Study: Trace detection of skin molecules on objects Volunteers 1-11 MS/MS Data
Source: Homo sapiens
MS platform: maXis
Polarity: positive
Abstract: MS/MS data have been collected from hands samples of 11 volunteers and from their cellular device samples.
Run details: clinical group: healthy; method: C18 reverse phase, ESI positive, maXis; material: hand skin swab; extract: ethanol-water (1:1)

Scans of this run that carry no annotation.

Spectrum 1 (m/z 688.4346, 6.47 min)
strong (>30%): 605.433 449.871 572.742 417.142 685.401 207.783 575.363 670.327 652.913 631.698 345.297 529.849 587.395 613.038 657.725 89.059 606.428 327.188

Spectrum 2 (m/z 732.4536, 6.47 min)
strong (>30%): 732.458
medium (5-30%): 729.971 663.353 730.488 663.326 729.471 721.968 730.863 177.107 305.729 471.750 728.470 656.409 375.207 714.354 683.392 347.169 133.093

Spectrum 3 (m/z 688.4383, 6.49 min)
strong (>30%): 685.439 684.994 371.226 265.169 481.135 686.449 571.828 131.072 243.153 664.356 623.402 335.128 599.329 348.842 248.247 256.162 361.205 595.350

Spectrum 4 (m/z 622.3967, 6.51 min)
strong (>30%): 622.391
medium (5-30%): 619.902 133.083 199.117 155.098 527.808 620.030 221.138 321.089 567.963 89.058 376.220 604.372 266.167 611.895 243.144 457.308 611.403

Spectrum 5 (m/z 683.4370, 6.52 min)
strong (>30%): 683.434
medium (5-30%): 226.953 645.908 345.903 393.314 591.779 537.277 649.395 677.446 274.176 590.241 605.445 407.319 187.093 347.161 133.083 605.412 681.656

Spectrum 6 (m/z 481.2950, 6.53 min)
strong (>30%): 399.304 433.192 166.085 479.287 175.096 249.226 322.999 451.215 213.141 368.991 191.179 415.206 478.282 89.063 289.193
medium (5-30%): 301.152 273.166 421.238

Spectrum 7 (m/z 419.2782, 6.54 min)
strong (>30%): 419.277
medium (5-30%): 396.171 177.115 228.050 257.239 417.292 315.227 235.077 163.118 281.847 302.890 271.145 293.123 347.173 395.178 135.050 289.200 399.102

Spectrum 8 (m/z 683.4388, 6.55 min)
strong (>30%): 683.437
medium (5-30%): 658.045 578.376 367.099 354.193 195.115 331.169 607.294 214.117 303.143 305.739 377.228 229.994 413.203 606.231 383.180 316.353 597.328

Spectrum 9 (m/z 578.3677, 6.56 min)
strong (>30%): 578.364
medium (5-30%): 89.062 177.113 489.152 383.208 221.135 316.218 250.172 554.802 520.831 575.314 174.930 263.120 467.822 483.292 331.167 333.110 340.707

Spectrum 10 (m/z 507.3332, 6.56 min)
strong (>30%): 507.328
medium (5-30%): 501.835 133.088 433.942 254.126 210.108 417.243 243.128 213.228 422.229 438.149 501.220 244.134 283.931 421.219 196.981 427.219 502.330

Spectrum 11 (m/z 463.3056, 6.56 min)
strong (>30%): 463.303
medium (5-30%): 461.289 449.955 151.067 287.197 440.241 80.055 187.902 275.202 353.164 385.184 354.178 383.192 171.061 423.212 343.230 403.193 123.829

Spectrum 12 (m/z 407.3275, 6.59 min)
strong (>30%): 407.326
medium (5-30%): 135.057 341.247 297.203 405.401 85.029 272.228 293.880 405.253 293.174 278.216 337.232 360.327 367.202 219.097 360.854 360.884 362.901

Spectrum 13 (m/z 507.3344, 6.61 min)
strong (>30%): 507.331
medium (5-30%): 490.231 381.180 504.276 166.081 502.006 266.168 501.346 359.039 209.156 470.322 491.548 243.129 416.225 123.118 384.007 460.846 338.143

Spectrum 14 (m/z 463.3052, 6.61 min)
strong (>30%): 463.306
medium (5-30%): 418.403 377.198 133.091 243.129 446.263 272.193 373.210 232.135 267.142 257.119 379.168 422.922 186.083 458.297 437.252 357.695 415.195

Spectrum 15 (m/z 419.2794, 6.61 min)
strong (>30%): 419.278
medium (5-30%): 293.139 350.304 399.254 351.113 315.236 353.175 413.187 416.919 113.080 317.221 128.041 270.197 308.881 265.225 395.182 195.121 415.195

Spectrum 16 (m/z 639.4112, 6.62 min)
strong (>30%): 639.415
medium (5-30%): 624.978 165.210 215.089 314.972 85.101 591.766 636.712 303.130 383.184 302.867 387.836 387.143 608.276 309.920 437.338 351.213 481.297

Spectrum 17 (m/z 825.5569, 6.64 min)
strong (>30%): 825.549
medium (5-30%): 732.756 784.928 499.268 677.198 803.382 734.054 708.883 766.862 481.803 289.156 822.540 451.796 107.966 400.809 671.676 501.350 619.852

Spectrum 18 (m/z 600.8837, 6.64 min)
strong (>30%): 579.190 597.412 221.141 273.140 598.908 215.146 507.286 299.174 598.022 496.113 494.829 544.748 594.986 597.361 246.052 272.198 583.419 186.973

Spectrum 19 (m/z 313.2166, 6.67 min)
strong (>30%): 149.050 199.038 311.255 190.139 182.073 311.118 90.982 135.052 161.100 130.997 291.196 194.131

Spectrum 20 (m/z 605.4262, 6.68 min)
strong (>30%): 605.427
medium (5-30%): 554.990 426.874 356.225 177.155 383.855 445.180 417.012 426.344 325.241 384.198 565.890 226.961
weak (<5%): 358.809 547.305 516.534 583.656 603.411

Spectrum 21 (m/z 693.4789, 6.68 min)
strong (>30%): 693.476
medium (5-30%): 222.130 484.812 304.159 394.203 690.388 606.482 367.881 375.218 439.320 660.405 674.639 288.916 291.118 388.071 294.176 586.903 589.074

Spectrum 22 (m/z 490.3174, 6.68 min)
strong (>30%): 133.088 275.232 321.254 389.267 155.087 382.290 447.173 449.112 487.366 299.257 375.195 488.796 262.939 360.166 321.026 470.753 488.356 97.105

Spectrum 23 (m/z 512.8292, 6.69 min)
strong (>30%): 512.831 495.401 509.861 377.244 182.097 298.810 220.940 87.994
medium (5-30%): 89.059 384.315 425.806 502.326 323.110 194.943 509.291 250.188 383.189 406.828

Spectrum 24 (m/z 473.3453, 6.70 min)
strong (>30%): 473.345
medium (5-30%): 165.129 169.984 292.897 457.326 405.169 334.310 469.300 333.325 396.204 121.100 133.100 378.183 117.083 378.323 228.162 318.277 397.174

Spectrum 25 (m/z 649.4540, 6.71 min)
strong (>30%): 649.452
medium (5-30%): 283.784 510.324 407.250 625.043 341.012 350.313 308.909 589.740 610.073 455.274 462.830 391.141 378.195 147.100 353.229 478.344 284.267

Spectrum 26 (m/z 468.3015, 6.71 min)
strong (>30%): 468.304 385.185 253.050 179.130 466.388 260.135 465.332 427.195 173.131 193.159 321.250 383.177 396.188 402.196 419.205
medium (5-30%): 437.230 271.188 311.189

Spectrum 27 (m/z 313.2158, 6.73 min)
strong (>30%): 313.213
medium (5-30%): 305.690 311.254 295.221 149.058 219.824 125.992 138.008 274.167 247.177 174.016 155.116

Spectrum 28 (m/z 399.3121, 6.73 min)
strong (>30%): 399.309 113.975
medium (5-30%): 397.324 397.211 137.147 283.154 296.285 221.926 335.299 112.126 270.187 135.050 272.963 397.264 271.149 226.179 394.057 397.170

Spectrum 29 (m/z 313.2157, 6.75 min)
strong (>30%): 313.216
medium (5-30%): 129.051 214.120 135.043 212.888 161.092 188.027 234.898 236.137 309.062 285.942 311.290

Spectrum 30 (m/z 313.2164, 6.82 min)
strong (>30%): 313.213 137.136 155.175 311.251 254.253 163.108 90.976
medium (5-30%): 272.256 226.952 256.038 290.954 241.287 309.733

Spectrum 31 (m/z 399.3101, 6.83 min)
strong (>30%): 399.306
medium (5-30%): 321.196 226.216 397.264 333.135 284.152 135.094 246.071 311.311 352.315 396.999 397.189 370.211 126.054 95.089

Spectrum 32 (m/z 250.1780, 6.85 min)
strong (>30%): 250.178 230.009
medium (5-30%): 234.931 128.967

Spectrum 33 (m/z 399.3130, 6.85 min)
strong (>30%): 399.313
medium (5-30%): 285.870 307.180 298.987 397.179 374.220 382.320 353.306 142.125 187.033 312.300 330.092 317.194 142.937 330.913 353.343 217.189 344.250

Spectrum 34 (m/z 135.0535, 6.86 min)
strong (>30%): 135.053
medium (5-30%): 84.978 115.039 84.958 115.964 123.964
weak (<5%): 117.954

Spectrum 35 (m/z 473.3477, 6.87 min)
strong (>30%): 473.346 471.241
medium (5-30%): 471.284 438.728 390.975 250.222 317.284 188.046 431.233 471.728 319.306 360.850 293.910 137.096 221.112 307.163 286.211 351.131

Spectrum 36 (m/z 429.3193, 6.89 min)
strong (>30%): 429.319 427.206
medium (5-30%): 347.316 427.297 151.099 329.696 348.330 90.974 158.961 311.231 349.330 89.063 231.055 153.108 350.878 137.127 414.267 150.963

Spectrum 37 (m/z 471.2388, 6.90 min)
strong (>30%): 471.238
medium (5-30%): 439.212 163.113 365.284 424.392 311.301 413.236 142.941 410.173 427.215 451.184 360.189 469.196 349.322 330.238 391.298 444.131 142.954

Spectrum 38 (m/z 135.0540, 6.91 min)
strong (>30%): 135.052
medium (5-30%): 117.959 107.085 91.065 74.938 132.133

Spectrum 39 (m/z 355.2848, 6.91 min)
strong (>30%): 353.351 331.321 263.239 115.041 293.916 329.666 279.085 288.858 95.089 109.097 333.306 142.137 338.339 332.307 351.309 95.015 261.065 353.280

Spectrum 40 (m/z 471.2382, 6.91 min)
strong (>30%): 471.236
medium (5-30%): 124.079 391.342 261.126 358.224 351.290 400.987 222.910 468.157 299.070 340.207 242.889 334.301 111.040 413.230 451.871 392.357 404.852

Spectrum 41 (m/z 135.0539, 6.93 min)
strong (>30%): 135.052
medium (5-30%): 97.959

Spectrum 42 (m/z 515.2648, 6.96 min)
strong (>30%): 515.264
medium (5-30%): 177.110 428.235 500.291 512.563 390.173 278.906 283.274 320.302 509.564 435.202 166.938 405.233 339.247 461.315 90.974 133.086 488.040

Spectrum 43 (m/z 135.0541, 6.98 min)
strong (>30%): 135.053
medium (5-30%): 101.080 107.063

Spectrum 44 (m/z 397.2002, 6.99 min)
strong (>30%): 397.200 105.066 346.239 142.942 295.262 95.087 365.226 334.888 370.261 209.055 317.238 395.356 370.869 311.307 369.156
medium (5-30%): 392.857 264.088 191.950

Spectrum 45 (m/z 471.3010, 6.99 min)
strong (>30%): 409.188 392.342 409.250 125.014 420.072 427.207 309.202 311.223 449.512 192.071 449.246 156.986 423.237 384.981 391.351 391.400 142.942 387.209

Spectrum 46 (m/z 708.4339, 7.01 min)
strong (>30%): 708.427 705.391 158.961 315.141 285.065 135.002 283.263 425.076 706.143 185.083 351.150 347.177 706.508 385.204 473.306 615.345 221.230 339.218

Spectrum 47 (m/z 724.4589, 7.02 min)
strong (>30%): 724.450 721.991 721.929 327.249 298.167 686.406 407.354 561.295 582.364 285.794 644.908 367.171 263.197 407.229 569.315 283.273 311.132 559.135

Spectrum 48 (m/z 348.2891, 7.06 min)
strong (>30%): 348.293 333.304 210.192
medium (5-30%): 285.172 133.083 321.305 303.199 304.190 170.155 290.066
weak (<5%): 290.259

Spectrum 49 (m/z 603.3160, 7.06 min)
strong (>30%): 603.317
medium (5-30%): 483.360 320.185 578.668 379.211 347.885 577.019 295.122 175.138 523.440 245.148 397.195 265.163 177.110 524.341 349.303 352.253 515.268

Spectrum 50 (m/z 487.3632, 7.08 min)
strong (>30%): 487.360
medium (5-30%): 216.124 438.378 485.113 465.279 415.231 311.279 205.108 485.297 275.846 424.096 175.839 391.349 418.113 405.137 342.302 484.562 465.224

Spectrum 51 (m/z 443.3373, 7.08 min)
strong (>30%): 443.334 441.218
medium (5-30%): 399.261 397.202 231.917 315.727 352.903 233.057 441.340 129.089 432.332 327.191 419.302 330.252 435.227 372.161 354.864 109.100

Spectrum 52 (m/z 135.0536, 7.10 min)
strong (>30%): 135.053
medium (5-30%): 116.001 95.048 88.933 115.962

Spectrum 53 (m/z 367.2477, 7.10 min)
strong (>30%): 367.244
medium (5-30%): 265.256 152.152 343.178 337.773 86.100 83.082 273.176 365.302 190.166 199.119 279.162 215.169 365.130 156.852 345.211 201.140 315.243

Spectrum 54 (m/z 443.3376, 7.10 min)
strong (>30%): 443.334
medium (5-30%): 109.100 311.188 184.034 201.041 269.207 201.142 285.179 396.322 441.220 299.255 408.872 300.259
weak (<5%): 434.762 374.910 379.181 441.318 361.333

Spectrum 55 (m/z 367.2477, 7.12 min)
strong (>30%): 367.244
medium (5-30%): 365.144 184.053 353.115 329.247 252.252
weak (<5%): 345.266 365.231 115.090 255.160 201.170 254.157 237.995 127.104 196.902 351.297 362.445 251.053

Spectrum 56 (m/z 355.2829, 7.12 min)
strong (>30%): 355.281
medium (5-30%): 313.285 151.077 331.298 266.771 115.072 157.158 166.103 285.194 353.291 145.133 271.164 111.119 296.284 127.092 263.238 149.098 308.296

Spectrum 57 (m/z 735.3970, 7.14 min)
strong (>30%): 735.393
medium (5-30%): 615.444 723.101 726.002 473.305 309.278 219.116 686.883 147.046 451.339 709.771 388.250 702.446 89.057 435.218 136.057 266.209 277.118

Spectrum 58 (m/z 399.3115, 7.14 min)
strong (>30%): 399.306
medium (5-30%): 107.069 397.191 292.860 290.954 353.915 343.808 371.386 108.069 253.273 288.195 321.228 307.162 397.230
weak (<5%): 285.934 286.065 154.927 207.252

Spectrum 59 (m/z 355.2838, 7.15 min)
strong (>30%): 355.283
medium (5-30%): 338.337 303.179 353.152 262.316 203.229 289.165 331.304 322.319 313.299 302.139 285.178 267.154 304.182 304.918 99.068 191.105 197.025

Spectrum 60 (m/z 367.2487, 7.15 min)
strong (>30%): 367.245
medium (5-30%): 238.047 142.945 359.068 201.145 315.104 334.854 365.134 119.086 229.195 306.869 309.219 365.324 333.324 365.266
weak (<5%): 225.988

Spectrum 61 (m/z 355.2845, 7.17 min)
strong (>30%): 355.281 331.300
medium (5-30%): 353.274 338.341 353.262 179.180 254.246 332.303 141.878 90.053 353.348 240.916 198.183 349.991 272.880 195.104 223.201 287.208

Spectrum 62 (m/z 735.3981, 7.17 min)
strong (>30%): 735.392
medium (5-30%): 733.822 615.437 702.426 244.156 450.225 664.289 207.029 703.434 731.335 288.142 438.261 610.302 301.165 718.969 732.966 117.089 393.342

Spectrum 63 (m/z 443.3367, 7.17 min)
strong (>30%): 443.337
medium (5-30%): 151.099 394.755 156.991 187.096 348.326 226.183 203.088 441.211 379.189 376.208 290.286 347.328 397.007 420.834 399.202 441.724 341.202

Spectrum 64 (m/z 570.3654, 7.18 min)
strong (>30%): 570.362 563.035
medium (5-30%): 567.584 547.937 533.780 547.318 355.261 568.854 551.681 423.236 345.196 568.314 367.182 567.319 431.910 158.959 567.356 242.085

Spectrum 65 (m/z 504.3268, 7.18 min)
strong (>30%): 504.329 226.949 253.809 457.827
medium (5-30%): 395.222 427.342 215.093 493.353 428.296 430.254 377.243 502.263 89.059 128.956 501.412 502.214 311.370 367.247

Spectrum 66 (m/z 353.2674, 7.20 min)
strong (>30%): 338.339 353.267 331.303 128.107 325.875 167.022 204.109 226.814 321.317 166.101 99.061 297.175 324.068 332.319 342.199 351.348 193.159 336.334

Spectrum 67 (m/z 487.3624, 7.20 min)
strong (>30%): 487.359
medium (5-30%): 485.255 485.103 484.312 294.698 235.141 331.841 308.915 438.298 439.290 233.072 184.958 453.298 424.752 358.918 420.206 274.934 413.198

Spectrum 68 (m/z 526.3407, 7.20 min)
strong (>30%): 526.345
medium (5-30%): 445.888 207.015 123.115 490.256 524.829 435.766 437.237 524.309 516.356 158.961 311.209 367.243 306.184 422.484 520.700 388.325 448.092

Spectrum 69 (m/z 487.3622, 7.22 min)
strong (>30%): 487.357
medium (5-30%): 484.268 485.108 444.801 403.137 441.222 423.257 359.834 485.250 378.337 400.108 309.121 445.448 443.230
weak (<5%): 144.946

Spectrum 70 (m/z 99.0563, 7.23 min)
strong (>30%): 99.054 91.899

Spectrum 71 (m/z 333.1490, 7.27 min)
strong (>30%): 209.809 274.717 314.265 331.232 135.119 151.097 239.236 113.129 313.275 313.205 311.195 240.268 293.170 261.856 331.203 221.227
medium (5-30%): 307.170

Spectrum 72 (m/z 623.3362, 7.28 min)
strong (>30%): 333.148
medium (5-30%): 313.174 334.151 283.170 335.141 314.182 202.054 330.165 487.235 158.964 329.161 171.210 592.805 161.052 297.268 311.174 228.230 155.981

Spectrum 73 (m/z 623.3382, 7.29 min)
strong (>30%): 333.146 313.181 334.150
medium (5-30%): 314.186 330.158 329.149 483.301 621.209 214.965 127.149 267.145 226.955 321.956 229.988 343.233 546.425 592.897 620.268

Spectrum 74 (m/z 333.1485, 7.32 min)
strong (>30%): 333.151 239.235 313.297 219.176 177.168 97.103 196.169 127.099 311.182 312.189 314.275 177.126 294.026 313.268 179.066 323.986 240.245 241.268
